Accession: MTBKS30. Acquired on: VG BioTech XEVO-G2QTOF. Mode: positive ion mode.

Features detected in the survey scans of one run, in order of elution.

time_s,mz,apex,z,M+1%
402,130.967,1.7e2,-,-
402,175.146,2.5e2,-,-
402,332.094,1.4e2,-,-
403,183.136,1.7e2,-,-
403,90.505,2.2e2,-,-
403,355.100,1.3e2,-,-
404,529.190,3.8e2,-,-
404,188.957,2.0e2,-,-
404,625.156,1.8e2,-,-
404,497.215,1.7e2,-,-
404,131.535,1.4e2,-,-
404,603.198,1.8e2,-,-
404,156.992,1.6e2,-,-
404,324.088,1.3e2,-,-
404,503.214,5.0e2,-,-
404,547.200,3.4e2,1,31
404,540.216,2.2e2,-,-
405,595.247,3.0e2,-,-
405,595.270,2.2e2,-,-
405,333.090,2.1e2,-,-
405,102.012,1.9e2,-,-
405,547.189,1.8e2,-,-
405,509.172,4.3e2,-,-
405,616.289,1.6e2,-,-
405,147.114,1.3e2,-,-
405,595.259,2.4e2,-,-
405,580.192,2.2e2,-,-
405,143.039,1.9e2,-,-
405,540.228,1.8e2,-,-
405,535.247,1.5e2,-,-
406,465.224,2.5e2,-,-
406,271.244,2.3e2,-,-
406,606.236,2.0e2,-,-
406,522.223,1.2e2,-,-
406,559.248,3.9e2,-,-
406,503.197,3.5e2,-,-
406,111.520,2.1e2,-,-
406,494.184,1.8e2,-,-
406,524.215,2.9e2,-,-
406,587.291,1.8e2,-,-
